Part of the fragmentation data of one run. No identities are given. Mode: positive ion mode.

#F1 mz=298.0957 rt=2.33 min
50.9833 [10.7]; 119.0354 [22.0]; 121.1019 [10.4]; 136.0598 [100.0]; 145.0653 [11.2]; 151.0052 [9.4]; 160.1034 [9.7]; 175.0667 [14.2]; 210.9785 [11.5]; 271.2001 [12.4]

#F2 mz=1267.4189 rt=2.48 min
127.0422 [11.1]; 133.0469 [11.7]; 145.0459 [15.7]; 163.0565 [22.6]; 325.1120 [100.0]; 486.8775 [10.3]; 487.1648 [57.5]; 488.1674 [23.8]; 649.2206 [31.1]; 812.2735 [13.5]

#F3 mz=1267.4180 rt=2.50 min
325.1132 [100.0]; 327.1121 [24.8]; 364.7186 [15.9]; 457.1485 [16.2]; 487.1623 [47.2]; 488.1708 [24.5]; 619.2829 [17.8]; 649.2270 [16.7]; 722.7495 [17.5]; 1204.5460 [16.7]

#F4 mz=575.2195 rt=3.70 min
144.0676 [11.6]; 176.1416 [10.4]; 178.1584 [13.2]; 222.1464 [11.3]; 245.0585 [15.6]; 247.0729 [13.3]; 253.1897 [9.4]; 380.1009 [9.6]; 431.1606 [9.7]; 575.2210 [100.0]

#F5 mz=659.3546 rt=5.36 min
93.0315 [15.6]; 219.1435 [14.7]; 250.9994 [14.9]; 317.1691 [28.9]; 345.6625 [15.6]; 367.2631 [15.3]; 382.1690 [15.1]; 405.2257 [15.8]; 435.1963 [15.1]; 659.3510 [100.0]

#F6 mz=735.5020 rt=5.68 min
361.2348 [100.0]; 362.2384 [39.8]; 377.2070 [10.6]; 379.2448 [81.1]; 380.2480 [16.1]; 383.2215 [15.8]; 385.2256 [11.5]; 395.2025 [9.0]; 396.2122 [8.4]; 733.4789 [9.5]

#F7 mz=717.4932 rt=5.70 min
285.0466 [7.6]; 361.0194 [7.2]; 361.2342 [100.0]; 362.2397 [40.4]; 377.2003 [11.8]; 378.2138 [7.8]; 379.2453 [9.5]; 380.2448 [10.1]; 383.2082 [10.3]; 387.2119 [13.5]

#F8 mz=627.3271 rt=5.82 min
163.0700 [17.5]; 185.0895 [20.6]; 315.1873 [45.2]; 316.1903 [19.3]; 321.2404 [18.2]; 337.0965 [25.4]; 337.2106 [19.0]; 349.1750 [19.5]; 417.1490 [20.1]; 627.3290 [100.0]

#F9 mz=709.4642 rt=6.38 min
310.7631 [17.0]; 343.2227 [25.8]; 361.2335 [34.1]; 367.2144 [17.0]; 369.2017 [20.8]; 371.1615 [19.8]; 371.2180 [100.0]; 372.2281 [36.5]; 373.1500 [15.5]; 387.2498 [26.6]

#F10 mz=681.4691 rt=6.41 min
303.1910 [12.0]; 321.2412 [4.2]; 325.2103 [5.6]; 343.2228 [100.0]; 344.2264 [29.8]; 359.1831 [7.8]; 361.2334 [92.8]; 362.2372 [21.8]; 365.2086 [4.1]; 377.1981 [4.6]

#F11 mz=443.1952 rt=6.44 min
101.8560 [14.4]; 126.0762 [12.2]; 222.1021 [12.9]; 273.1415 [13.4]; 277.1377 [14.2]; 365.2025 [20.2]; 366.2016 [13.9]; 409.2252 [14.2]; 419.1652 [16.6]; 443.1953 [100.0]

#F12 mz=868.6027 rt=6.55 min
104.1055 [12.5]; 408.8190 [4.0]; 445.2677 [20.7]; 446.2765 [9.6]; 447.2743 [3.9]; 482.3616 [5.0]; 504.3404 [100.0]; 505.3454 [47.6]; 506.3492 [7.0]; 520.3119 [11.0]

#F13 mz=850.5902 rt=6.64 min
105.1053 [6.5]; 183.9964 [5.7]; 371.2253 [5.8]; 434.2252 [5.7]; 445.2646 [28.9]; 502.1848 [5.7]; 504.3380 [100.0]; 505.3442 [18.9]; 506.3525 [9.6]; 808.0083 [9.3]

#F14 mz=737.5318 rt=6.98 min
362.8258 [12.7]; 371.2088 [13.6]; 371.2571 [100.0]; 371.3261 [11.8]; 372.2615 [43.0]; 373.2578 [14.1]; 375.2401 [14.5]; 389.2677 [49.5]; 390.2687 [27.1]; 393.2427 [26.1]

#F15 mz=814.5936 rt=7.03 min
312.3224 [13.4]; 349.2735 [96.4]; 350.2788 [21.8]; 351.2747 [13.4]; 391.2184 [13.4]; 445.1935 [13.4]; 448.3160 [20.2]; 466.3270 [100.0]; 467.3318 [22.6]; 468.3300 [12.8]

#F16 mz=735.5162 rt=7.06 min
306.8713 [24.9]; 359.8648 [29.2]; 360.8299 [24.7]; 369.2378 [100.0]; 370.2375 [56.8]; 371.2546 [89.3]; 373.2400 [21.4]; 389.2627 [76.5]; 390.2632 [38.2]; 733.5042 [20.4]

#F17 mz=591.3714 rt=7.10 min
130.1553 [14.9]; 139.0731 [12.1]; 168.0601 [12.7]; 198.0281 [13.7]; 203.0785 [12.5]; 315.1618 [100.0]; 316.1644 [17.4]; 333.1725 [21.9]; 334.1768 [12.5]; 466.2828 [11.5]

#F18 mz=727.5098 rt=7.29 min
183.1426 [6.6]; 191.1400 [6.8]; 343.2273 [14.1]; 352.9107 [8.0]; 356.7982 [5.4]; 357.2379 [23.4]; 357.8705 [6.1]; 375.2492 [100.0]; 376.2528 [22.8]; 377.2549 [13.7]

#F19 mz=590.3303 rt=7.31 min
104.1052 [55.0]; 141.0538 [14.0]; 146.9818 [32.4]; 246.9995 [13.1]; 357.2410 [18.8]; 472.2721 [12.7]; 473.3031 [100.0]; 474.3040 [15.6]; 532.3711 [33.4]; 533.3766 [13.1]

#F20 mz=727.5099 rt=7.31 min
343.2249 [33.1]; 351.9545 [13.5]; 352.9142 [12.7]; 357.2395 [33.4]; 358.2419 [11.9]; 375.2491 [100.0]; 376.2535 [26.8]; 378.2540 [11.9]; 532.3716 [31.8]; 533.3704 [12.7]

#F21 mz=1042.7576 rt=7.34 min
69.9657 [10.8]; 104.1036 [16.2]; 135.0816 [10.4]; 452.6562 [8.8]; 473.3028 [16.7]; 504.3397 [12.3]; 532.3724 [100.0]; 533.3710 [30.3]; 733.2620 [11.0]; 1042.7446 [10.7]

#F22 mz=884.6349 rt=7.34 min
104.1039 [12.0]; 107.0443 [7.8]; 341.1899 [6.7]; 473.3006 [14.1]; 532.3724 [100.0]; 533.3743 [40.9]; 533.4235 [9.0]; 534.3797 [9.2]; 535.3679 [7.2]; 590.3145 [6.8]

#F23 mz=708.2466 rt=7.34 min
104.1052 [13.2]; 184.0725 [14.8]; 357.2368 [18.4]; 358.2401 [8.7]; 375.2491 [100.0]; 376.2502 [12.3]; 473.2991 [23.4]; 474.3048 [11.8]; 532.3709 [19.8]; 533.3774 [9.3]

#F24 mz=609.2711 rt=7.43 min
133.0792 [14.5]; 177.1693 [15.4]; 181.1203 [18.6]; 211.1344 [15.2]; 239.0976 [17.4]; 293.2060 [16.1]; 323.1913 [15.2]; 326.0827 [14.8]; 549.2522 [15.2]; 609.2668 [100.0]

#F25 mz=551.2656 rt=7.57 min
80.9465 [10.1]; 299.9744 [9.7]; 336.2625 [11.1]; 522.2238 [10.8]; 523.2761 [11.4]; 524.2796 [17.2]; 533.2576 [14.4]; 534.2645 [10.1]; 536.1024 [10.4]; 551.2667 [100.0]

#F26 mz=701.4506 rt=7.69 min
203.8444 [9.3]; 337.1063 [19.1]; 371.1977 [10.5]; 373.2125 [100.0]; 373.2816 [17.5]; 374.2155 [25.9]; 375.2147 [11.5]; 385.2753 [14.6]; 587.2140 [9.6]; 622.2655 [10.8]

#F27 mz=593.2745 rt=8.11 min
166.9255 [3.9]; 353.1531 [4.0]; 363.2470 [3.9]; 461.2341 [8.4]; 492.2503 [4.8]; 533.2577 [16.5]; 534.2573 [10.9]; 565.2695 [5.5]; 591.2551 [6.5]; 593.2737 [100.0]

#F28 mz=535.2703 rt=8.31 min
433.2320 [5.3]; 435.2560 [9.2]; 448.2181 [8.7]; 474.2332 [5.4]; 507.2681 [16.8]; 508.2754 [7.0]; 509.2827 [5.7]; 515.2493 [6.3]; 533.2531 [31.6]; 535.2689 [100.0]

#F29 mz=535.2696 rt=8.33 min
123.1272 [9.3]; 282.2754 [16.8]; 436.2632 [9.5]; 447.2188 [16.4]; 461.2314 [10.3]; 505.2573 [9.5]; 507.2711 [16.7]; 515.2488 [9.8]; 533.2567 [74.7]; 535.2680 [100.0]

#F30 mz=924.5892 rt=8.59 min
246.9471 [15.9]; 370.6925 [13.6]; 386.1833 [15.9]; 513.3223 [17.7]; 663.4334 [14.0]; 845.5671 [13.8]; 921.4954 [13.8]; 922.0093 [100.0]; 923.0271 [24.1]; 924.5911 [20.5]

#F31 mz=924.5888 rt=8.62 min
189.0602 [11.3]; 298.8149 [12.0]; 422.7952 [11.1]; 473.3097 [10.8]; 604.5709 [15.1]; 670.6719 [11.7]; 922.0066 [100.0]; 922.2277 [11.3]; 923.0215 [25.1]; 924.5959 [11.5]

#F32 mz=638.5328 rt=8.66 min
85.0250 [36.8]; 95.0835 [34.1]; 144.1025 [14.0]; 151.1457 [17.9]; 258.8194 [20.6]; 260.1676 [14.8]; 295.1870 [32.5]; 296.1917 [20.0]; 321.2413 [17.5]; 638.5367 [100.0]

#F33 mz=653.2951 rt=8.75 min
368.2805 [17.6]; 455.2099 [17.6]; 480.2431 [20.3]; 507.2667 [32.4]; 565.2748 [21.7]; 566.2831 [100.0]; 567.2911 [45.7]; 568.2990 [43.8]; 621.2712 [24.9]; 653.2908 [81.7]

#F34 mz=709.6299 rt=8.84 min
201.1568 [6.5]; 358.7451 [5.5]; 365.2988 [26.2]; 366.3057 [11.6]; 367.3169 [100.0]; 368.3207 [31.8]; 368.3806 [8.1]; 369.3256 [12.1]; 398.2370 [6.4]; 554.1274 [6.2]

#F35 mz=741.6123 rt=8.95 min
312.7792 [15.1]; 314.7772 [21.1]; 362.8315 [16.4]; 364.8255 [16.1]; 367.7828 [15.9]; 370.7452 [23.9]; 374.7293 [17.2]; 380.3161 [19.6]; 420.7858 [16.6]; 741.6148 [100.0]

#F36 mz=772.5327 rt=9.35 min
194.9965 [4.9]; 221.0311 [5.2]; 257.0988 [5.8]; 258.8156 [6.0]; 341.7892 [4.8]; 387.2113 [5.2]; 459.3001 [5.2]; 488.6520 [7.5]; 494.3195 [4.7]; 772.5341 [100.0]

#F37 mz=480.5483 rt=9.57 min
184.8838 [16.5]; 200.8609 [13.7]; 208.2018 [46.6]; 242.8529 [13.3]; 253.0444 [18.9]; 254.0350 [13.9]; 256.2596 [16.9]; 256.8245 [13.0]; 335.2421 [15.3]; 480.5474 [100.0]

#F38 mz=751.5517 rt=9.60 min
256.8228 [56.0]; 370.7387 [53.4]; 372.7377 [67.0]; 376.7295 [100.0]; 428.6908 [95.3]; 430.6931 [95.8]; 432.6903 [89.0]; 486.6589 [65.5]; 488.6535 [52.3]; 751.5511 [75.9]

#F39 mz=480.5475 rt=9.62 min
109.0632 [10.1]; 144.9813 [11.4]; 151.0075 [12.2]; 168.0317 [9.8]; 208.2056 [11.6]; 228.2306 [15.5]; 245.9075 [11.3]; 256.2958 [11.4]; 284.2882 [10.6]; 480.5462 [100.0]

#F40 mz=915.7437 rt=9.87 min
389.9169 [11.7]; 436.7302 [10.2]; 468.8100 [11.2]; 469.3646 [100.0]; 470.3268 [10.4]; 470.3723 [38.3]; 471.3781 [23.7]; 628.2433 [11.7]; 650.6773 [9.5]; 656.4301 [9.7]

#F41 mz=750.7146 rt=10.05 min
372.7372 [76.0]; 374.7355 [52.2]; 427.7327 [42.5]; 428.6982 [46.6]; 429.7325 [41.6]; 430.6965 [100.0]; 432.6934 [45.1]; 434.6897 [34.9]; 485.6971 [49.9]; 488.6676 [53.0]

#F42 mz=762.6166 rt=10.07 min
254.8215 [40.7]; 314.7765 [39.1]; 372.7363 [46.1]; 430.6961 [46.5]; 432.6912 [47.7]; 443.7068 [41.2]; 488.6509 [46.9]; 546.6076 [56.8]; 548.6085 [100.0]; 550.6082 [49.0]

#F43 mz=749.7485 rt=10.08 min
256.8169 [28.7]; 372.7310 [25.5]; 374.7350 [71.7]; 425.7388 [30.0]; 427.7355 [49.2]; 428.6954 [33.3]; 430.6964 [100.0]; 432.6918 [28.1]; 434.6884 [23.8]; 485.7001 [33.5]

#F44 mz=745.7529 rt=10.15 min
198.8591 [37.5]; 367.7767 [43.2]; 369.7752 [61.4]; 370.7333 [73.2]; 372.7365 [100.0]; 374.7309 [43.5]; 422.7802 [53.4]; 425.7367 [35.5]; 427.7325 [47.1]; 480.7393 [42.3]

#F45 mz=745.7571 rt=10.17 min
314.7780 [40.7]; 367.7833 [48.1]; 370.7428 [75.3]; 372.7338 [100.0]; 374.7327 [79.3]; 425.7401 [47.0]; 427.7377 [49.9]; 428.6998 [40.4]; 430.6913 [74.5]; 478.7455 [41.8]

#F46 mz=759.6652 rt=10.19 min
254.8216 [27.2]; 256.8214 [32.1]; 314.7767 [30.9]; 430.6943 [51.9]; 432.6942 [30.1]; 434.6892 [36.8]; 436.6867 [32.1]; 488.6536 [47.6]; 490.6532 [100.0]; 548.6136 [79.2]

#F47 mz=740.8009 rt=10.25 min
314.7768 [70.8]; 362.8258 [53.0]; 364.8224 [52.5]; 365.7851 [33.3]; 367.7821 [100.0]; 369.7870 [42.5]; 370.7342 [27.8]; 372.7419 [31.6]; 420.7834 [25.2]; 478.7406 [26.6]

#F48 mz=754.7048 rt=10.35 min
256.8142 [22.4]; 276.2636 [17.7]; 374.7336 [17.5]; 376.7289 [19.0]; 430.6982 [48.5]; 432.6908 [100.0]; 434.6924 [38.6]; 486.6590 [29.7]; 487.6898 [19.7]; 488.6566 [52.1]

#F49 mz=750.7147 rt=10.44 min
254.8229 [44.1]; 370.7400 [33.5]; 372.7364 [71.7]; 374.7352 [47.4]; 427.7380 [40.6]; 428.7006 [39.9]; 430.6965 [81.7]; 432.6934 [100.0]; 434.6871 [44.7]; 483.6975 [59.0]

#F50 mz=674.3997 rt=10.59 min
109.0714 [11.7]; 147.0012 [12.7]; 176.0567 [14.1]; 230.1395 [13.5]; 233.9519 [12.3]; 372.7381 [13.9]; 378.0222 [12.3]; 558.4788 [100.0]; 559.4911 [30.9]; 561.5050 [12.7]

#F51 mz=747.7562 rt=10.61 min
370.7406 [47.0]; 372.7370 [100.0]; 374.7347 [42.0]; 423.7390 [31.3]; 425.7426 [61.7]; 428.7021 [57.3]; 429.7325 [28.4]; 430.6964 [81.4]; 432.6923 [35.2]; 480.7415 [33.7]

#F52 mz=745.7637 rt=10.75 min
314.7740 [33.9]; 367.7816 [50.8]; 369.7844 [46.7]; 370.7438 [64.8]; 372.7389 [100.0]; 374.7351 [45.0]; 422.7882 [32.0]; 425.7403 [80.3]; 427.7422 [38.5]; 430.6968 [37.6]

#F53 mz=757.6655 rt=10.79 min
256.8187 [59.6]; 372.7368 [46.2]; 430.6943 [27.4]; 432.6917 [63.1]; 434.6908 [40.0]; 486.6585 [22.7]; 488.6539 [84.4]; 490.6514 [100.0]; 546.6111 [63.5]; 548.6082 [27.4]

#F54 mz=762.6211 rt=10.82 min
254.8226 [39.1]; 256.8224 [40.0]; 370.7358 [37.7]; 430.6973 [52.6]; 488.6510 [55.9]; 490.6538 [59.7]; 492.6519 [56.2]; 546.6151 [40.3]; 548.6087 [100.0]; 550.6085 [74.4]

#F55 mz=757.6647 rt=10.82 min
254.8231 [23.5]; 374.7383 [30.8]; 430.6942 [36.4]; 432.6925 [49.9]; 434.6876 [51.1]; 486.6574 [29.0]; 488.6522 [100.0]; 490.6538 [55.6]; 544.6190 [22.1]; 546.6125 [34.5]

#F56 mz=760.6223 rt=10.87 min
256.8204 [49.9]; 372.7379 [49.2]; 374.7439 [39.4]; 428.7000 [59.5]; 432.6948 [39.9]; 434.6863 [42.5]; 488.6530 [57.9]; 490.6532 [100.0]; 546.6125 [64.2]; 548.6064 [90.6]

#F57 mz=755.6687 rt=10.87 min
254.8244 [31.0]; 372.7368 [37.9]; 376.7320 [27.3]; 430.6983 [80.9]; 432.6933 [92.1]; 434.6902 [60.7]; 486.6582 [35.3]; 488.6552 [96.0]; 490.6515 [100.0]; 492.6505 [34.1]

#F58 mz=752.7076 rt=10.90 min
372.7358 [37.3]; 374.7338 [60.6]; 428.6954 [37.9]; 429.7287 [30.6]; 430.6950 [99.4]; 432.6904 [100.0]; 483.6886 [35.4]; 486.6547 [50.6]; 488.6547 [60.7]; 490.6525 [46.5]

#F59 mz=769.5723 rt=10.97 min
254.8243 [75.9]; 256.8177 [63.6]; 258.8149 [57.5]; 372.7366 [54.4]; 428.6961 [51.7]; 430.6953 [64.7]; 432.6947 [70.1]; 552.6052 [89.3]; 606.5698 [100.0]; 608.5693 [61.3]

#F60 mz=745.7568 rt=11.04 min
314.7760 [32.9]; 367.7755 [27.9]; 370.7407 [37.5]; 372.7351 [100.0]; 374.7322 [42.7]; 422.7797 [27.9]; 423.7406 [30.7]; 427.7360 [43.4]; 428.6958 [47.4]; 430.6956 [40.1]

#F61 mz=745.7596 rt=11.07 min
316.7814 [32.7]; 369.7783 [46.9]; 370.7398 [55.3]; 372.7362 [100.0]; 374.7320 [66.1]; 423.7428 [32.7]; 425.7399 [57.3]; 427.7367 [41.8]; 428.7039 [42.2]; 481.6969 [28.0]

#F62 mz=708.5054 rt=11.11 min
149.1125 [16.1]; 495.2667 [48.0]; 496.2662 [16.9]; 551.3259 [100.0]; 551.4103 [18.2]; 552.3323 [43.1]; 607.3879 [74.4]; 608.3978 [69.8]; 663.4482 [61.1]; 664.4619 [22.4]

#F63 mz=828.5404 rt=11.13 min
124.0852 [14.2]; 125.0648 [8.3]; 148.0852 [16.1]; 163.0965 [8.9]; 164.0966 [10.4]; 165.1108 [8.3]; 166.0951 [100.0]; 167.0913 [28.5]; 169.0707 [10.2]; 685.4277 [8.9]

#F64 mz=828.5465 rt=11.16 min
124.0865 [15.1]; 143.1184 [15.1]; 163.0856 [14.2]; 164.1102 [19.0]; 165.1123 [40.4]; 166.0979 [100.0]; 255.0506 [15.7]; 293.1624 [15.7]; 434.6956 [18.3]; 566.5942 [14.2]

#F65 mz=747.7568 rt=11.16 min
372.7371 [100.0]; 374.7370 [39.1]; 376.7325 [42.6]; 425.7401 [58.9]; 427.7378 [42.0]; 428.7026 [47.0]; 430.6944 [98.3]; 480.7361 [36.0]; 483.7005 [28.3]; 486.6636 [29.6]

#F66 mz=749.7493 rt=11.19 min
372.7362 [62.7]; 374.7345 [38.4]; 376.7342 [27.5]; 423.7395 [34.4]; 427.7350 [38.4]; 428.6978 [66.8]; 429.7280 [26.8]; 430.6964 [100.0]; 432.6923 [95.1]; 485.6947 [23.5]

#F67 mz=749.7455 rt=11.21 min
370.7379 [32.7]; 372.7369 [39.8]; 374.7317 [31.7]; 425.7343 [25.0]; 428.6944 [25.6]; 430.6948 [100.0]; 432.6899 [38.3]; 482.7374 [32.1]; 483.7005 [24.7]; 486.6579 [24.6]

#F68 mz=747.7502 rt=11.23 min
369.7800 [60.7]; 370.7390 [30.5]; 371.7782 [24.8]; 372.7369 [82.0]; 374.7323 [100.0]; 425.7409 [73.2]; 427.7340 [44.3]; 428.6953 [36.7]; 430.6932 [99.4]; 432.6921 [44.3]

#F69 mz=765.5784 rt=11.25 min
256.8214 [73.8]; 370.7378 [32.5]; 430.6985 [36.1]; 434.6902 [34.2]; 488.6516 [42.7]; 492.6527 [49.5]; 546.6115 [42.0]; 548.6135 [78.1]; 550.6049 [100.0]; 604.5719 [44.1]

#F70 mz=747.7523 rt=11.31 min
316.7789 [26.4]; 369.7772 [26.2]; 370.7365 [37.8]; 372.7376 [35.4]; 374.7374 [61.2]; 425.7405 [28.3]; 427.7371 [45.2]; 428.6992 [46.4]; 430.6935 [100.0]; 432.6957 [36.3]

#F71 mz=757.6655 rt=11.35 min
254.8209 [25.3]; 370.7415 [28.1]; 430.7018 [39.7]; 432.6950 [49.9]; 434.6902 [32.8]; 486.6587 [24.5]; 488.6540 [61.8]; 490.6503 [100.0]; 492.6512 [60.2]; 546.6182 [35.4]

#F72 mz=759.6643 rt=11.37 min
314.7773 [27.0]; 370.7373 [28.0]; 374.7361 [27.0]; 428.6996 [42.9]; 432.6930 [50.5]; 488.6564 [54.8]; 490.6542 [100.0]; 544.6239 [28.2]; 546.6142 [58.9]; 548.6113 [71.8]

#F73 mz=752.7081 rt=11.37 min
256.8210 [34.3]; 372.7359 [36.8]; 376.7303 [36.8]; 428.6996 [54.0]; 430.6970 [100.0]; 432.6928 [72.5]; 434.6853 [52.1]; 485.6963 [40.7]; 488.6537 [74.7]; 490.6532 [49.1]

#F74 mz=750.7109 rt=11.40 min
254.8194 [30.0]; 256.8209 [26.0]; 372.7345 [48.9]; 374.7320 [67.7]; 428.7008 [51.4]; 430.6964 [100.0]; 432.6900 [76.3]; 483.7011 [29.6]; 486.6570 [38.2]; 488.6529 [32.1]

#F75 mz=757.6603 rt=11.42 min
196.8645 [26.0]; 372.7391 [28.7]; 430.6958 [54.8]; 432.6917 [43.0]; 434.6876 [40.6]; 488.6519 [100.0]; 489.6807 [24.7]; 490.6510 [80.3]; 546.6102 [49.9]; 548.6091 [26.0]

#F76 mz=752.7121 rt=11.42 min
256.8192 [46.0]; 374.7330 [33.1]; 428.6993 [37.6]; 430.6970 [78.8]; 432.6899 [100.0]; 434.6885 [58.4]; 485.6950 [33.0]; 486.6564 [49.7]; 487.6895 [30.6]; 488.6567 [73.8]

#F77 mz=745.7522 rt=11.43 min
314.7738 [36.6]; 369.7749 [66.0]; 370.7384 [65.8]; 371.7748 [41.2]; 372.7343 [100.0]; 374.7309 [45.3]; 376.7312 [37.1]; 425.7393 [82.9]; 427.7356 [56.9]; 430.6923 [36.9]

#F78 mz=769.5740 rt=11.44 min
254.8248 [45.5]; 256.8223 [58.7]; 372.7397 [75.8]; 430.6938 [100.0]; 432.6898 [56.5]; 434.6875 [45.7]; 488.6621 [34.2]; 490.6508 [49.9]; 546.6147 [38.4]; 552.6072 [52.8]

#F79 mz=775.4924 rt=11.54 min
254.8237 [43.7]; 256.8214 [100.0]; 258.8132 [49.5]; 374.7350 [56.6]; 376.7288 [48.0]; 434.6873 [44.7]; 486.6605 [34.5]; 488.6550 [46.8]; 490.6556 [36.1]; 548.6090 [67.6]

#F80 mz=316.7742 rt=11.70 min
82.9401 [53.2]; 138.9181 [47.6]; 140.9046 [53.2]; 148.0851 [55.6]; 196.8648 [77.0]; 198.0612 [47.6]; 203.0638 [51.6]; 256.1179 [100.0]; 258.8091 [55.6]; 315.1743 [53.2]

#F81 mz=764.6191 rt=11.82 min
254.8193 [49.0]; 256.8188 [51.5]; 372.7372 [34.0]; 432.6916 [42.2]; 488.6524 [43.9]; 490.6512 [49.0]; 548.6149 [100.0]; 550.6089 [51.1]; 552.6048 [50.0]; 606.5700 [35.3]

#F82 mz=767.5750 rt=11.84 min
256.8209 [59.4]; 370.7451 [43.7]; 372.7373 [61.0]; 430.6934 [100.0]; 432.6909 [53.0]; 488.6547 [40.4]; 490.6534 [51.1]; 548.6085 [53.7]; 550.6074 [63.4]; 608.5681 [41.3]

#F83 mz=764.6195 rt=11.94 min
256.8202 [78.3]; 314.7790 [51.1]; 430.6929 [57.3]; 432.6916 [66.4]; 488.6529 [66.1]; 490.6554 [48.2]; 548.6072 [100.0]; 550.6089 [77.8]; 604.5761 [48.0]; 606.5631 [56.8]

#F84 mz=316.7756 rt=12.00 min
80.9460 [55.9]; 82.9426 [59.5]; 140.9019 [84.7]; 150.0713 [57.7]; 190.0925 [100.0]; 196.8639 [58.5]; 256.1215 [90.1]; 278.1388 [59.5]; 278.1918 [57.7]; 315.1684 [55.9]

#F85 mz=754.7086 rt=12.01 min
256.8205 [39.7]; 372.7377 [30.0]; 428.6969 [43.9]; 430.6967 [83.6]; 432.6930 [100.0]; 434.6887 [51.0]; 436.6868 [29.8]; 486.6603 [42.3]; 488.6568 [71.7]; 490.6531 [57.5]

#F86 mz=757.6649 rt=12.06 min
256.8215 [37.2]; 374.7322 [37.0]; 428.6922 [27.6]; 430.6942 [51.8]; 432.6945 [46.5]; 434.6903 [57.1]; 486.6605 [46.1]; 488.6512 [100.0]; 490.6503 [72.1]; 546.6151 [51.0]

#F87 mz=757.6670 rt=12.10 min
256.8254 [38.4]; 428.7006 [32.7]; 432.6918 [67.3]; 434.6945 [30.6]; 486.6586 [32.9]; 488.6523 [55.6]; 490.6509 [100.0]; 492.6501 [71.7]; 546.6107 [75.9]; 548.6102 [40.5]

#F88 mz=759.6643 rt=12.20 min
254.8227 [34.2]; 314.7792 [20.8]; 376.7307 [21.4]; 430.6929 [61.0]; 432.6940 [30.1]; 434.6900 [27.4]; 488.6556 [66.7]; 490.6538 [100.0]; 546.6110 [55.7]; 548.6071 [47.3]

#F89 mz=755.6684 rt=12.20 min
254.8263 [30.8]; 374.7351 [33.1]; 430.6984 [51.7]; 432.6921 [100.0]; 434.6915 [45.2]; 483.6962 [20.7]; 488.6542 [76.2]; 543.6499 [39.4]; 544.6221 [23.5]; 548.6073 [32.0]

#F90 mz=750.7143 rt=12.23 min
254.8209 [38.8]; 256.8163 [27.9]; 372.7399 [38.3]; 428.7008 [52.7]; 430.6985 [92.2]; 432.6916 [100.0]; 483.6958 [37.6]; 485.6985 [38.3]; 486.6561 [33.6]; 488.6537 [75.4]

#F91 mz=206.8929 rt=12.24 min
84.0414 [12.3]; 93.0446 [12.8]; 111.0573 [13.1]; 124.0859 [33.2]; 136.9879 [12.4]; 148.0836 [20.1]; 150.0655 [100.0]; 151.0617 [10.7]; 165.1115 [12.4]; 175.0854 [10.9]

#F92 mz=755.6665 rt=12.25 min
254.8217 [26.8]; 430.6986 [37.0]; 432.6935 [53.6]; 434.6935 [39.5]; 485.6948 [26.3]; 486.6588 [49.1]; 488.6546 [100.0]; 490.6535 [62.4]; 492.6517 [35.6]; 546.6183 [38.2]

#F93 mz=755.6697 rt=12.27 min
254.8251 [60.5]; 372.7366 [32.9]; 376.7315 [28.0]; 430.7007 [33.1]; 432.6942 [100.0]; 434.6959 [62.4]; 486.6552 [50.7]; 488.6556 [94.0]; 490.6507 [90.7]; 544.6133 [32.5]

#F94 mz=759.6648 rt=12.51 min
374.7319 [34.4]; 428.6995 [21.9]; 430.6931 [80.7]; 432.6891 [33.5]; 486.6522 [40.4]; 488.6506 [100.0]; 544.6153 [27.6]; 546.6091 [36.2]; 548.6039 [59.0]; 550.6251 [21.9]

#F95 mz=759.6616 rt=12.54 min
372.7422 [54.4]; 432.6982 [35.9]; 434.6911 [35.9]; 436.6920 [30.7]; 488.6581 [49.7]; 490.6541 [81.4]; 544.6206 [32.3]; 546.6113 [100.0]; 548.6144 [66.8]; 550.6119 [34.3]

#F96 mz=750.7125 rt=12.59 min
254.8219 [42.4]; 372.7415 [46.5]; 374.7325 [74.6]; 430.6947 [100.0]; 432.6944 [68.6]; 483.7004 [54.1]; 485.6962 [40.7]; 486.6541 [47.5]; 490.6561 [45.1]; 709.3763 [45.6]

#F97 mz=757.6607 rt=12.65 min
254.8188 [21.9]; 256.8206 [25.0]; 374.7296 [64.8]; 430.6910 [51.4]; 432.6926 [43.7]; 434.6848 [29.7]; 488.6509 [100.0]; 490.6512 [64.3]; 546.6205 [24.0]; 548.6135 [43.4]

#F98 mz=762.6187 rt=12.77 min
198.8596 [59.5]; 256.8196 [73.7]; 372.7394 [61.8]; 430.6943 [76.0]; 432.6906 [72.9]; 434.6894 [72.1]; 488.6548 [57.6]; 548.6100 [100.0]; 550.6142 [74.4]; 604.5774 [69.1]

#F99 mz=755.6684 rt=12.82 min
256.8200 [27.9]; 374.7376 [28.1]; 428.6998 [40.2]; 430.6946 [70.4]; 432.6915 [86.8]; 434.6887 [44.5]; 486.6564 [50.7]; 488.6531 [100.0]; 490.6514 [85.1]; 546.6069 [25.5]

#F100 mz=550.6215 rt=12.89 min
140.9058 [92.6]; 169.9317 [59.2]; 196.8673 [100.0]; 198.8574 [77.8]; 200.8551 [60.2]; 256.8257 [86.1]; 260.0915 [60.2]; 299.3417 [60.2]; 323.1109 [63.9]; 548.3494 [71.3]

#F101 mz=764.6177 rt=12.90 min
254.8226 [50.2]; 256.8173 [37.8]; 370.7403 [37.3]; 430.6967 [46.2]; 432.6949 [39.6]; 434.6865 [37.3]; 488.6558 [38.0]; 548.6134 [50.2]; 550.6045 [100.0]; 552.6017 [38.2]

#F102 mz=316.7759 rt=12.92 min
80.9450 [86.7]; 81.0255 [90.7]; 111.0786 [84.0]; 149.0847 [89.4]; 219.1123 [84.0]; 233.0847 [93.3]; 256.1201 [100.0]; 272.1451 [77.3]; 297.1316 [77.3]; 315.1713 [96.0]

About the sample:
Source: Porites
MS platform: maXis
Study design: Coral (Porites) samples were collected to allow 3D visualization of the coral metabolome.
Sample: material: coral tissue
Data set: 3D Coral Metabolomics
Keywords: coral
